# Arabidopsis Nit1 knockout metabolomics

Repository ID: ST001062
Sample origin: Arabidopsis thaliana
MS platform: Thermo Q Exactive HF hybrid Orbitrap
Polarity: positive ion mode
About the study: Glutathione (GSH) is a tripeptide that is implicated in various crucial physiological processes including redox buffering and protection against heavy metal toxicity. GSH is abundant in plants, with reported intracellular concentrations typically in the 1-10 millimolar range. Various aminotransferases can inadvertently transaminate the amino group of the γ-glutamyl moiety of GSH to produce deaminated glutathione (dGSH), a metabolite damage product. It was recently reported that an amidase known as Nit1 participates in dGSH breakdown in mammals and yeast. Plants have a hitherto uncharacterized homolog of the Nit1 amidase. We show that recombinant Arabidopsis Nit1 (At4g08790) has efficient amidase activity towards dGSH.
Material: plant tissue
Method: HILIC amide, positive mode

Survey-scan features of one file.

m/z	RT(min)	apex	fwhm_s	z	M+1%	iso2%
118.086	9.66	3.3e6	3	-	-	-
326.127	9.66	6.8e6	11	1	12	4
286.140	9.66	2.8e6	2	1	13	-
471.183	9.66	1.9e6	5	1	24	-
360.150	9.66	1.4e6	3	-	-	-
119.082	9.66	1.2e6	5	-	-	-
250.094	9.66	1.1e6	3	1	8	-
264.192	9.66	1.1e6	3	-	-	-
315.185	9.66	7.9e5	3	-	-	-
302.117	9.67	1.1e6	3	-	-	-
538.128	9.67	9.7e5	2	1	21	-
298.097	9.67	8.4e5	4	-	-	-
221.113	9.67	8.3e5	3	-	-	-
664.117	9.68	7.0e6	3	1	26	7
279.155	9.68	8.1e5	4	-	-	-
136.062	9.68	7.9e5	4	-	-	-
332.562	9.69	2.3e6	3	2	32	-
421.121	9.69	2.1e6	3	1	20	-
118.086	9.69	3.0e6	2	1	8	-
123.055	9.69	2.5e6	5	1	8	-
248.088	9.70	1.0e6	2	-	-	-
406.146	9.70	9.3e5	2	-	-	-
185.077	9.71	5.6e6	9	-	-	-
290.099	9.71	1.5e6	4	1	15	-
296.098	9.71	1.5e6	5	1	13	-
258.110	9.71	1.2e6	17	1	5	-
308.109	9.71	1.1e6	5	-	-	-
258.145	9.71	1.0e6	2	2	31	-
219.098	9.71	7.5e5	12	-	-	-
98.984	9.71	6.4e6	2	-	-	-
130.050	9.71	5.2e6	5	-	-	-
268.103	9.71	1.6e6	6	1	12	-
401.061	9.71	1.3e6	2	-	-	-
444.103	9.71	1.2e6	3	1	11	-
106.050	9.71	9.2e5	14	-	-	-
273.143	9.71	8.1e5	3	-	-	-
207.005	9.72	4.1e6	4	1	8	-
521.067	9.73	5.6e6	3	1	14	5
295.114	9.73	3.7e6	6	1	16	-
306.654	9.73	1.5e6	3	2	21	-
109.029	9.73	1.4e6	4	-	-	-
310.114	9.73	1.3e6	7	1	15	-
248.124	9.73	1.3e6	3	-	-	-
283.019	9.73	9.9e5	4	-	-	-
306.095	9.73	9.6e5	3	-	-	-
332.145	9.73	9.6e5	2	-	-	-
455.151	9.73	9.2e5	2	1	21	-
310.133	9.73	8.5e5	7	-	-	-
260.053	9.73	7.9e5	4	-	-	-
293.098	9.73	7.5e5	5	-	-	-
277.140	9.74	5.9e6	2	1	12	-
374.130	9.74	4.8e6	5	1	12	3
502.116	9.74	3.2e6	2	1	19	-
293.117	9.74	1.8e6	2	1	14	-
200.032	9.74	7.5e5	4	-	-	-
595.104	9.75	1.7e6	2	1	21	-
304.162	9.76	5.1e6	3	1	12	-
380.132	9.76	1.3e6	2	-	-	-
83.767	9.76	7.5e5	2	-	-	-
285.120	9.77	9.2e5	3	-	-	-
276.156	9.77	1.0e6	3	1	8	-
251.160	9.78	2.0e6	5	-	-	-
265.140	9.78	1.1e6	8	1	12	-
301.654	9.78	1.0e6	2	2	23	-
177.087	9.78	8.8e5	5	-	-	-
204.134	9.78	7.8e5	3	-	-	-
233.125	9.79	1.1e6	3	-	-	-
279.155	9.81	9.1e5	3	1	15	-
662.215	9.81	2.3e6	3	1	25	9
246.218	9.81	1.6e6	2	1	15	-
309.166	9.81	1.1e6	3	1	16	-
405.162	9.81	8.0e5	2	-	-	-
207.098	9.82	1.4e6	3	1	7	-
608.089	9.83	1.5e6	3	1	24	-
144.066	9.84	4.9e6	2	1	6	-
262.140	9.84	3.7e6	2	1	9	-
168.066	9.84	3.6e6	2	1	7	-
133.028	9.84	2.9e6	2	-	-	-
126.055	9.84	1.8e6	2	-	-	-
96.045	9.84	1.5e6	2	-	-	-
98.060	9.84	8.6e5	3	-	-	-
180.088	9.84	8.1e5	7	-	-	-
290.146	9.85	1.8e6	2	1	14	-
130.050	9.87	5.2e6	5	-	-	-
133.028	9.87	3.6e6	4	-	-	-
133.061	9.87	1.2e6	26	-	-	-
248.022	9.87	1.0e6	5	-	-	-
164.055	9.87	9.1e5	8	-	-	-
187.000	9.87	7.7e5	8	-	-	-
240.072	9.87	2.4e6	8	1	11	-
148.061	9.87	1.7e6	22	-	-	-
308.091	9.87	9.8e5	10	-	-	-
298.188	9.88	8.1e5	3	-	-	-
340.081	9.89	9.5e5	2	-	-	-
74.097	9.90	2.1e6	5	-	-	-
359.085	9.90	1.4e6	3	1	13	-
323.109	9.91	1.0e6	3	1	10	-
486.145	9.93	1.5e6	3	1	23	-
146.064	9.93	5.9e6	7	-	-	-
295.150	9.93	5.3e6	3	1	10	-
118.086	9.93	3.4e6	6	-	-	-
309.166	9.93	2.2e6	4	1	14	-
235.093	9.93	1.4e6	10	-	-	-
293.700	9.93	1.3e6	3	2	37	-
339.140	9.93	1.1e6	10	1	16	-
74.060	9.93	1.0e6	15	-	-	-
293.098	9.93	8.0e5	10	1	8	-
390.080	9.94	1.4e6	3	1	13	-
318.059	9.95	1.1e6	3	1	10	-
106.050	9.95	7.5e5	23	-	-	-
118.065	9.96	1.8e6	10	-	-	-
378.224	9.96	1.6e6	2	2	40	-
414.125	9.97	1.1e6	3	1	15	-
214.080	9.97	8.4e5	8	-	-	-
88.076	9.97	3.8e6	12	-	-	-
444.135	9.97	2.0e6	3	1	17	-
116.071	9.97	9.7e5	3	-	-	-
536.183	9.97	9.2e5	3	1	21	-
130.050	9.98	6.9e6	6	-	-	-
205.082	9.98	1.8e6	7	-	-	-
84.045	9.98	1.5e6	27	-	-	-
326.127	9.98	1.2e6	4	-	-	-
375.080	9.98	9.9e5	2	-	-	-
302.087	9.98	7.9e5	4	-	-	-
170.118	9.98	7.9e5	22	-	-	-
584.089	9.99	5.8e6	3	1	16	5
110.009	9.99	2.6e6	3	-	-	-
261.037	9.99	2.6e6	2	1	6	-
177.087	9.99	8.6e5	5	-	-	-
146.064	10.00	6.4e6	5	-	-	-
286.140	10.00	4.1e6	2	1	12	-
422.036	10.00	3.3e6	3	1	12	-
156.077	10.00	3.2e6	2	1	10	17
76.036	10.00	2.4e6	2	-	-	-
357.062	10.00	2.4e6	7	1	18	-
76.037	10.00	1.4e6	2	-	-	-
374.089	10.00	7.9e5	6	-	-	-
326.120	10.00	6.8e6	2	1	23	14
94.045	10.00	5.2e6	2	-	-	-
192.062	10.00	3.6e6	3	1	10	16
123.040	10.00	3.3e6	3	1	10	14
589.032	10.00	2.6e6	2	1	25	16
202.997	10.00	2.4e6	3	1	11	18
455.235	10.00	1.2e6	3	1	20	-
370.702	10.00	9.9e5	3	-	-	-
221.008	10.00	9.8e5	3	1	6	-
169.046	10.01	6.7e6	3	-	-	-
82.537	10.01	5.2e6	3	-	-	-
171.043	10.01	1.1e6	3	-	-	-
155.030	10.01	8.0e5	3	-	-	-
111.010	10.02	7.0e6	2	1	7	3
242.000	10.02	6.8e6	3	1	25	26
82.537	10.02	6.0e6	2	-	-	-
129.020	10.02	4.3e6	3	1	9	4
223.989	10.02	3.2e6	3	-	-	-
146.030	10.02	1.7e6	3	1	10	16
82.014	10.02	1.3e6	3	-	-	-
91.542	10.02	1.1e6	3	-	-	-
225.987	10.02	9.0e5	3	-	-	-
355.980	10.02	9.0e5	2	-	-	-
224.990	10.02	8.9e5	3	-	-	-
214.101	10.02	8.1e5	14	-	-	-
94.045	10.02	4.3e6	3	-	-	-
246.615	10.02	1.0e6	4	2	22	-
316.978	10.02	7.7e5	3	-	-	-
427.095	10.05	1.6e6	2	1	16	-
112.112	10.05	2.2e6	2	-	-	-
118.086	10.08	2.8e6	2	-	-	-
72.081	10.09	2.2e6	3	-	-	-
131.129	10.09	1.5e6	13	-	-	-
112.112	10.10	4.6e6	5	1	8	-
337.172	10.10	2.8e6	4	1	14	-
147.163	10.10	2.2e6	7	1	6	-
275.208	10.10	1.9e6	3	1	12	-
318.068	10.10	1.8e6	3	2	36	-
261.192	10.10	1.6e6	3	1	12	-
326.127	10.10	1.6e6	4	1	13	-
116.071	10.10	1.6e6	4	-	-	-
164.074	10.10	1.4e6	7	-	-	-
635.128	10.10	1.4e6	3	1	44	27
218.186	10.10	1.3e6	4	1	12	-
133.097	10.10	1.1e6	3	-	-	-
295.150	10.10	1.0e6	3	1	15	-
156.077	10.11	5.4e6	4	1	8	-
147.076	10.11	3.7e6	4	1	6	-
72.081	10.11	2.5e6	3	-	-	-
263.088	10.11	2.2e6	12	1	15	-
308.082	10.11	1.7e6	3	2	36	-
318.130	10.11	1.4e6	4	1	12	-
466.203	10.11	1.2e6	3	1	21	-
309.129	10.11	9.6e5	4	1	8	-
118.065	10.13	1.9e6	4	-	-	-
278.573	10.13	8.5e5	2	-	-	-
744.083	10.14	9.5e5	3	1	25	-
118.086	10.16	3.2e6	6	-	-	-
74.097	10.17	2.2e6	7	-	-	-
123.055	10.17	1.2e6	11	1	9	-
74.060	10.17	1.0e6	24	-	-	-
146.160	10.17	7.6e5	1	-	-	-
234.181	10.17	1.5e6	6	1	12	-
128.019	10.18	3.0e6	6	-	-	-
112.112	10.22	1.8e6	3	-	-	-
536.183	10.22	1.0e6	2	1	20	-
74.097	10.23	2.2e6	3	1	5	-
118.065	10.23	1.6e6	5	-	-	-
72.081	10.23	1.5e6	3	-	-	-
123.055	10.23	1.1e6	3	-	-	-
88.076	10.24	3.7e6	3	-	-	-
116.071	10.24	9.5e5	11	-	-	-
118.086	10.25	3.1e6	12	-	-	-
84.045	10.25	1.3e6	9	-	-	-
130.050	10.27	1.4e6	4	-	-	-
74.097	10.27	2.0e6	4	-	-	-
72.081	10.29	1.7e6	3	-	-	-
84.960	10.29	1.0e6	3	-	-	-
214.080	10.29	7.6e5	19	-	-	-
74.097	10.30	2.1e6	2	-	-	-
128.019	10.31	1.1e6	8	-	-	-
112.112	10.32	4.5e6	12	-	-	-
143.997	10.32	3.2e6	5	1	2	-
118.065	10.32	1.7e6	6	-	-	-
146.158	10.32	1.2e6	8	-	-	-
146.172	10.32	1.2e6	11	-	-	-
255.944	10.32	1.1e6	8	-	-	-
146.159	10.32	1.0e6	16	-	-	-
185.024	10.32	9.1e5	10	-	-	-
130.142	10.32	9.0e5	11	-	-	-
214.918	10.34	9.3e5	8	-	-	-
74.097	10.35	2.2e6	4	-	-	-
175.119	10.38	6.4e6	2	-	-	-
189.160	10.38	7.8e5	2	-	-	-
308.218	10.40	2.8e6	21	1	12	-
143.997	10.41	2.6e6	10	-	-	-
74.096	10.41	2.2e6	2	-	-	-
88.076	10.43	4.2e6	4	-	-	-
74.097	10.43	2.1e6	2	-	-	-
84.960	10.46	4.7e6	2	-	-	-
146.160	10.46	8.0e5	9	-	-	-
118.086	10.47	3.0e6	4	-	-	-
158.027	10.49	6.3e6	53	-	-	-
88.076	10.50	4.2e6	5	-	-	-
72.081	10.51	1.8e6	2	-	-	-
84.045	10.51	1.4e6	12	-	-	-
88.076	10.56	4.2e6	4	-	-	-
118.086	10.56	3.3e6	6	-	-	-
118.065	10.56	1.7e6	2	-	-	-
84.960	10.57	3.1e6	3	-	-	-
214.102	10.57	9.2e5	37	-	-	-
141.000	10.58	2.2e6	54	-	-	-
88.076	10.61	4.3e6	5	-	-	-
74.097	10.61	2.4e6	7	-	-	-
61.040	10.61	1.4e6	61	-	-	-
74.060	10.61	1.1e6	15	-	-	-
123.055	10.61	9.0e5	22	-	-	-
102.055	10.61	8.8e5	14	-	-	-
163.133	10.62	2.5e6	195	-	-	-
84.044	10.62	1.3e6	4	-	-	-
84.960	10.62	2.5e6	2	-	-	-
118.065	10.62	1.8e6	5	-	-	-
74.097	10.63	2.6e6	7	-	-	-
112.112	10.63	2.0e6	13	-	-	-
102.055	10.63	8.0e5	2	-	-	-
102.055	10.66	7.8e5	3	-	-	-
61.040	10.70	1.4e6	3	-	-	-
84.045	10.71	1.4e6	4	-	-	-
118.065	10.72	1.7e6	3	-	-	-
88.076	10.73	4.6e6	17	-	-	-
84.044	10.74	1.3e6	3	-	-	-
118.065	10.76	1.8e6	6	-	-	-
129.139	10.78	3.5e6	3	-	-	-
102.055	10.79	7.8e5	4	-	-	-
84.045	10.80	1.3e6	5	-	-	-
74.060	10.80	8.6e5	2	1	4	-
74.097	10.86	2.0e6	9	-	-	-
77.039	10.87	7.8e5	22	-	-	-
118.065	10.89	1.7e6	4	-	-	-
118.065	10.92	1.6e6	5	-	-	-
84.960	10.93	1.5e6	2	-	-	-
141.000	10.93	2.1e6	27	1	8	-
61.040	10.96	1.5e6	4	-	-	-
79.021	10.96	7.7e5	29	-	-	-
118.086	10.96	3.5e6	7	-	-	-
129.139	10.96	3.4e6	10	-	-	-
175.119	10.96	2.3e6	15	1	7	-
74.097	10.96	2.1e6	7	-	-	-
118.065	10.96	1.8e6	9	-	-	-
84.045	10.96	1.3e6	9	-	-	-
112.112	10.96	1.3e6	3	-	-	-
102.055	10.96	8.2e5	14	-	-	-
84.960	10.97	1.2e6	2	-	-	-
84.960	11.01	1.5e6	4	-	-	-
74.060	11.03	9.5e5	15	-	-	-
141.959	11.04	8.8e5	37	-	-	-
129.139	11.05	1.8e6	3	-	-	-
84.960	11.07	1.2e6	2	-	-	-
163.133	11.14	2.4e6	6	-	-	-
146.064	11.14	7.0e6	5	-	-	-
88.076	11.14	4.3e6	2	-	-	-
74.097	11.14	2.0e6	13	-	-	-
129.139	11.14	1.9e6	11	-	-	-
61.040	11.14	1.7e6	10	-	-	-
118.086	11.15	3.6e6	2	-	-	-
118.065	11.17	1.8e6	8	-	-	-
84.045	11.17	1.3e6	9	-	-	-
88.076	11.19	4.3e6	4	-	-	-
163.133	11.21	2.3e6	3	-	-	-
88.076	11.24	4.2e6	3	1	6	-
118.065	11.24	1.5e6	4	-	-	-
84.960	11.24	7.7e5	3	-	-	-
214.080	11.24	1.0e6	7	-	-	-
214.078	11.25	9.6e5	118	-	-	-
163.133	11.26	2.4e6	3	-	-	-
74.060	11.28	8.6e5	3	-	-	-
88.076	11.29	4.4e6	4	-	-	-
118.086	11.29	3.7e6	6	-	-	-
61.040	11.29	1.8e6	8	-	-	-
102.055	11.29	7.6e5	5	-	-	-
129.139	11.30	1.4e6	7	-	-	-
88.076	11.35	4.5e6	4	-	-	-
118.086	11.35	3.7e6	4	-	-	-
74.097	11.35	2.2e6	2	1	6	-
61.040	11.35	1.9e6	3	-	-	-
74.060	11.35	8.5e5	3	-	-	-
84.045	11.37	1.1e6	4	-	-	-
74.097	11.38	1.9e6	3	-	-	-
125.986	11.39	2.0e6	3	-	-	-
129.139	11.39	1.2e6	6	-	-	-
88.076	11.40	4.2e6	3	-	-	-
118.065	11.40	1.7e6	6	-	-	-
79.021	11.40	7.6e5	4	-	-	-
214.102	11.41	9.9e5	60	-	-	-
125.986	11.45	1.8e6	4	-	-	-
118.065	11.45	1.6e6	5	-	-	-
61.040	11.46	2.0e6	5	-	-	-
141.959	11.47	1.0e6	22	-	-	-
77.039	11.49	8.4e5	25	-	-	-
84.960	11.49	8.0e5	2	-	-	-
74.060	11.49	7.8e5	9	-	-	-
74.097	11.50	1.7e6	3	-	-	-
259.148	11.50	1.2e6	65	-	-	-
129.139	11.51	1.0e6	4	-	-	-
146.064	11.52	7.0e6	14	-	-	-
118.086	11.52	3.8e6	11	1	6	-
125.986	11.52	1.8e6	4	-	-	-
118.065	11.52	1.5e6	5	-	-	-
79.021	11.53	7.5e5	6	-	-	-
74.097	11.55	2.0e6	8	-	-	-
84.960	11.57	8.6e5	7	-	-	-
61.040	11.58	2.0e6	8	-	-	-
125.986	11.58	1.5e6	6	-	-	-
141.959	11.58	1.1e6	6	-	-	-
88.076	11.58	4.5e6	15	-	-	-
79.021	11.58	8.2e5	5	-	-	-
232.120	11.60	1.4e6	157	1	7	-
214.080	11.61	8.3e5	23	-	-	-
74.097	11.62	1.9e6	3	-	-	-
79.021	11.64	8.4e5	6	-	-	-
61.040	11.65	2.0e6	6	-	-	-
118.065	11.65	1.7e6	7	-	-	-
182.985	11.65	1.0e6	88	1	7	-
74.097	11.67	1.9e6	6	-	-	-
141.959	11.68	1.1e6	9	1	3	-
84.045	11.69	1.1e6	4	-	-	-
216.086	11.71	6.3e6	163	1	11	-
158.027	11.71	6.3e6	46	1	7	-
141.001	11.71	2.2e6	44	1	8	-
77.039	11.71	8.8e5	12	-	-	-
214.099	11.72	1.1e6	10	-	-	-
88.076	11.73	4.5e6	15	-	-	-
84.045	11.73	1.2e6	5	-	-	-
79.021	11.73	8.9e5	6	-	-	-
74.060	11.73	7.9e5	4	-	-	-
118.065	11.74	1.7e6	5	-	-	-
163.133	11.77	2.4e6	30	-	-	-
61.040	11.78	2.1e6	7	-	-	-
74.097	11.78	1.8e6	2	-	-	-
118.065	11.79	1.7e6	7	-	-	-
125.986	11.79	1.2e6	5	-	-	-
74.060	11.79	7.8e5	4	-	-	-
84.045	11.82	1.1e6	3	-	-	-
61.040	11.85	2.1e6	6	1	1	-
74.097	11.86	1.9e6	6	-	-	-
84.045	11.86	1.2e6	3	-	-	-
79.021	11.86	7.5e5	3	-	-	-
77.039	11.88	7.9e5	14	-	-	-
88.076	11.89	3.9e6	2	-	-	-
118.086	11.89	3.4e6	5	-	-	-
84.044	11.92	1.1e6	7	-	-	-
61.040	11.95	1.9e6	2	-	-	-
118.065	11.95	1.8e6	10	-	-	-
74.097	11.95	1.6e6	4	-	-	-
61.040	11.98	2.0e6	4	-	-	-
214.080	11.99	9.3e5	6	-	-	-
74.097	12.02	1.7e6	3	-	-	-
84.045	12.03	1.1e6	4	-	-	-
125.986	12.05	8.1e5	3	-	-	-
74.097	12.07	1.7e6	2	-	-	-
118.086	12.08	3.5e6	14	-	-	-
61.040	12.08	2.0e6	6	1	1	-
118.065	12.08	1.8e6	3	-	-	-
